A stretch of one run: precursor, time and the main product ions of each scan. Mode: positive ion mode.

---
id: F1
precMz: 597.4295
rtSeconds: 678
m_z: [95.0335, 108.0415, 110.0573, 122.0578, 137.0810, 150.0884, 164.1043, 179.1276, 207.1594, 211.1172, 223.1416, 239.1498, 251.1733, 252.2701, 266.1979, 272.2448, 294.2283, 296.1943, 297.1978, 298.2735, 324.2259, 325.2285]
h: [25, 14, 9, 10, 5, 7, 4, 25, 22, 16, 32, 15, 37, 8, 10, 5, 8, 100, 14, 10, 92, 15]

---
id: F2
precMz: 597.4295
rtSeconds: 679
m_z: [95.0334, 108.0414, 110.0571, 122.0579, 136.0714, 150.0891, 178.1206, 179.1276, 207.1589, 211.1174, 223.1411, 239.1491, 251.1722, 252.1761, 266.1962, 294.2275, 296.1938, 297.1982, 324.2253, 325.2286]
h: [27, 15, 5, 12, 4, 6, 5, 23, 20, 15, 30, 17, 34, 4, 10, 8, 99, 17, 100, 22]

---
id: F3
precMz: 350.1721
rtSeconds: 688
m_z: [123.1172, 124.1119, 136.0520, 137.0550, 138.0488, 162.0677, 350.1726]
h: [8, 52, 100, 6, 22, 4, 37]

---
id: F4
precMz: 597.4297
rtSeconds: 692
m_z: [95.0335, 108.0407, 110.0567, 122.0570, 150.0889, 164.1038, 179.1276, 207.1590, 211.1169, 223.1412, 239.1486, 251.1728, 252.1763, 266.1967, 294.2265, 296.1937, 297.1972, 324.2249, 325.2282]
h: [23, 15, 6, 16, 6, 5, 22, 23, 14, 36, 13, 41, 6, 9, 9, 93, 18, 100, 11]

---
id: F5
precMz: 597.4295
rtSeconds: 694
m_z: [95.0336, 108.0414, 110.0571, 122.0567, 150.0880, 164.1053, 178.1196, 179.1278, 194.1148, 207.1581, 211.1187, 223.1416, 224.1449, 239.1480, 251.1728, 266.1959, 294.2253, 296.1942, 297.1971, 324.2253, 325.2278]
h: [22, 12, 6, 9, 6, 4, 7, 25, 5, 19, 13, 32, 5, 16, 39, 9, 9, 100, 16, 88, 17]

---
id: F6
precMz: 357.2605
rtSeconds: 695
m_z: [74.0597, 95.0842, 100.0751, 296.2950, 297.2983, 357.2610]
h: [6, 4, 4, 100, 22, 37]

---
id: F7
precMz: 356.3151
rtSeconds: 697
m_z: [95.0849, 296.2953, 297.2979, 356.3160]
h: [4, 87, 23, 100]

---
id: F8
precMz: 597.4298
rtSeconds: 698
m_z: [95.0338, 108.0416, 110.0570, 122.0575, 150.0876, 164.1042, 178.1216, 179.1280, 207.1591, 211.1170, 223.1418, 224.1432, 239.1486, 251.1727, 266.1956, 294.2304, 296.1940, 297.1968, 324.2255, 325.2297]
h: [35, 16, 7, 19, 6, 5, 8, 26, 17, 17, 38, 5, 17, 41, 11, 10, 100, 12, 97, 14]

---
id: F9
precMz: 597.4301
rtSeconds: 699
m_z: [95.0333, 108.0415, 122.0569, 178.1205, 179.1275, 207.1599, 211.1183, 223.1414, 239.1486, 251.1724, 252.1755, 266.1967, 294.2299, 296.1943, 297.1971, 324.2255, 325.2278]
h: [24, 14, 6, 5, 24, 20, 14, 33, 12, 34, 6, 11, 10, 93, 14, 100, 20]

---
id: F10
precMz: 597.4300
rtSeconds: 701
m_z: [95.0334, 108.0418, 110.0574, 122.0563, 150.0878, 164.1048, 179.1277, 207.1595, 211.1166, 223.1413, 239.1491, 251.1731, 258.2303, 266.1969, 266.2836, 294.2283, 296.1943, 297.1976, 312.2900, 324.2258, 325.2267]
h: [23, 14, 12, 11, 5, 9, 23, 17, 16, 32, 12, 31, 8, 9, 24, 8, 87, 16, 19, 100, 17]

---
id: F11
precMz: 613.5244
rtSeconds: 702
m_z: [73.0513, 86.0593, 95.0849, 109.1005, 142.1220, 185.1770, 255.2430, 266.2840, 267.2873, 272.2456, 273.2490, 312.2895, 313.2930]
h: [3, 3, 4, 2, 4, 11, 8, 79, 16, 36, 7, 100, 21]

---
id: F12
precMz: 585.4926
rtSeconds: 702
m_z: [73.0512, 86.0600, 95.0852, 97.1003, 109.1010, 114.0911, 157.1468, 227.2116, 244.2150, 245.2174, 266.2842, 267.2873, 274.2130, 312.2896, 313.2935, 314.2956]
h: [2, 5, 5, 2, 3, 2, 11, 7, 39, 4, 79, 14, 3, 100, 24, 3]

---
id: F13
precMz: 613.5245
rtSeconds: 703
m_z: [73.0510, 81.0689, 83.0845, 86.0596, 95.0847, 97.1011, 109.1009, 142.1225, 185.1772, 255.2433, 266.2840, 267.2873, 272.2458, 273.2485, 312.2896, 313.2929]
h: [3, 2, 2, 3, 3, 2, 3, 5, 12, 7, 85, 16, 36, 6, 100, 19]

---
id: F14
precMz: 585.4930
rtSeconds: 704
m_z: [81.0692, 86.0591, 95.0843, 97.1011, 109.1010, 114.0899, 157.1455, 227.2121, 244.2147, 245.2174, 266.2840, 267.2868, 312.2896, 313.2927, 314.2969]
h: [3, 4, 3, 4, 4, 3, 16, 4, 39, 5, 100, 21, 100, 24, 4]

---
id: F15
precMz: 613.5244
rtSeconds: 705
m_z: [73.0514, 81.0692, 86.0599, 95.0852, 97.1009, 109.1008, 142.1226, 185.1774, 255.2431, 266.2838, 267.2880, 272.2457, 273.2487, 302.2452, 312.2896, 313.2929]
h: [4, 2, 4, 4, 2, 4, 5, 16, 8, 83, 16, 39, 6, 2, 100, 21]

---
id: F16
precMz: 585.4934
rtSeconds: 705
m_z: [81.0695, 86.0592, 95.0855, 109.1003, 157.1463, 227.2112, 244.2146, 245.2170, 266.2843, 267.2879, 312.2892, 313.2931]
h: [3, 3, 4, 4, 13, 8, 33, 6, 86, 17, 100, 25]

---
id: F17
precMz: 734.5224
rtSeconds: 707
m_z: [123.1159, 266.2849, 267.2868, 312.2900, 313.2932]
h: [2, 80, 16, 100, 21]

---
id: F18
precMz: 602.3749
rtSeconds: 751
m_z: [95.0335, 108.0406, 122.0570, 164.1041, 178.1194, 207.1590, 239.1490, 251.1727, 272.2459, 294.2268, 301.1407, 302.1449, 324.2256, 325.2173, 326.2156]
h: [6, 4, 2, 2, 3, 8, 6, 15, 8, 3, 100, 15, 41, 21, 3]

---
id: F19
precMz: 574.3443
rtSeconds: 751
m_z: [95.0331, 149.0231, 157.1451, 179.1275, 205.0856, 211.1171, 223.1423, 244.2136, 261.0439, 266.1967, 272.2461, 279.1594, 296.1942, 297.1972, 297.2420, 301.1411, 302.1446, 437.2083, 437.7103]
h: [5, 28, 4, 8, 13, 4, 13, 9, 4, 6, 9, 12, 43, 6, 6, 100, 18, 16, 7]

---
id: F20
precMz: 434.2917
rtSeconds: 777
m_z: [185.1772, 197.1279, 211.1438, 227.2104, 240.2314, 244.2141, 245.2176, 255.2431, 258.2292, 272.2454, 273.2486, 286.2616, 296.1943, 302.2439, 310.2092, 324.2255, 325.2291, 367.3680, 375.2500, 376.2548, 419.2763, 429.3172]
h: [4, 8, 15, 6, 5, 67, 11, 6, 9, 100, 18, 5, 20, 10, 4, 27, 6, 7, 34, 10, 5, 7]

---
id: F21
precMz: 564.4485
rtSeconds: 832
m_z: [86.0961, 209.0841, 212.2015, 223.1012, 237.1175, 241.1114, 265.1835, 273.1376, 283.1961, 293.1805, 295.2242, 296.2250, 301.2070, 311.1888, 329.2010, 347.2115, 428.3334, 428.8342, 429.3354, 429.8356, 430.3313, 495.3340]
h: [3, 3, 6, 5, 4, 4, 7, 3, 12, 7, 34, 3, 6, 18, 11, 7, 100, 54, 18, 4, 3, 3]

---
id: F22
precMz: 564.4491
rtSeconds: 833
m_z: [86.0960, 209.0841, 212.1999, 223.0998, 237.1161, 255.1283, 265.1834, 283.1941, 293.1787, 295.2248, 296.2286, 301.2057, 311.1897, 329.2008, 347.2101, 397.8126, 428.3333, 428.8352, 429.3356, 429.8377, 430.3306, 453.2887]
h: [3, 3, 7, 3, 4, 3, 6, 10, 8, 35, 4, 6, 15, 10, 7, 3, 100, 60, 17, 4, 3, 3]

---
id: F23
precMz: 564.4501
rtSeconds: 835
m_z: [86.0955, 212.2027, 237.1148, 241.1124, 265.1836, 283.1935, 293.1813, 295.2229, 301.2063, 311.1883, 312.1888, 329.1998, 347.2128, 428.3324, 428.8336, 429.3352]
h: [5, 8, 4, 5, 7, 10, 5, 16, 6, 13, 4, 14, 8, 100, 54, 14]

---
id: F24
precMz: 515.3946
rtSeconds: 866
m_z: [85.1001, 112.0273, 121.0327, 131.0015, 223.0485, 231.1427, 295.1929, 313.2053, 350.2574, 350.7584, 351.2599, 387.2441, 515.3950]
h: [6, 100, 8, 8, 29, 25, 8, 8, 88, 38, 8, 11, 22]

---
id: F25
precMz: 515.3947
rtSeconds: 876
m_z: [71.0848, 85.1008, 95.0847, 109.1014, 112.0274, 131.0009, 223.0484, 231.1425, 240.1484, 295.1937, 296.1996, 313.2049, 313.2730, 314.2059, 331.2138, 350.2576, 350.7584, 351.2601, 352.2517, 387.2418, 388.2430, 515.3959]
h: [3, 5, 6, 5, 25, 14, 26, 40, 4, 16, 3, 14, 4, 3, 8, 100, 38, 12, 3, 19, 5, 41]

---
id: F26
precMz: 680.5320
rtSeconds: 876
m_z: [231.1423, 350.2575, 350.7592, 351.2605, 353.2656, 354.2690, 387.2411, 515.3950, 515.8969, 516.3985, 516.9002]
h: [15, 83, 34, 10, 100, 16, 3, 39, 26, 9, 2]

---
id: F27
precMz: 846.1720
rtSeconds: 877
m_z: [350.2577, 350.7594, 351.2610, 351.7617, 352.2552, 359.2639, 515.3958, 515.8973, 516.3990, 516.8998, 680.5359, 681.0346]
h: [100, 45, 11, 2, 2, 2, 40, 26, 9, 3, 2, 2]

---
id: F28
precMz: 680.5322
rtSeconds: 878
m_z: [231.1427, 350.2578, 350.7595, 351.2611, 353.2660, 354.2696, 387.2423, 515.3958, 515.8972, 516.3990]
h: [13, 75, 32, 8, 100, 16, 3, 34, 22, 8]

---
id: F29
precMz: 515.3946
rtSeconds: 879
m_z: [71.0851, 85.1006, 95.0850, 109.1007, 112.0275, 131.0011, 149.0127, 223.0486, 231.1434, 240.1485, 295.1949, 296.1983, 313.2053, 313.2737, 331.2155, 350.2577, 350.7591, 351.2610, 387.2423, 388.2445, 405.2529, 515.3962]
h: [3, 5, 5, 3, 30, 13, 2, 21, 35, 4, 16, 3, 14, 4, 7, 100, 35, 9, 16, 4, 3, 37]

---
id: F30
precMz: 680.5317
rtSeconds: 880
m_z: [231.1427, 350.2578, 350.7598, 351.2609, 353.2660, 354.2695, 387.2425, 515.3965, 515.8977, 516.3996]
h: [14, 77, 33, 8, 100, 16, 3, 34, 22, 8]

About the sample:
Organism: Burkholderia
MS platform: impact
Preparation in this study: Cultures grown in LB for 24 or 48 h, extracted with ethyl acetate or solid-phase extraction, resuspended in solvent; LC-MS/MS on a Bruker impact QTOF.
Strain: Burkholderia cenocepacia K56-2
Extract: ethyl acetate
Medium: LB
Time: 48 h
Data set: Burkholderia trimethoprim LB
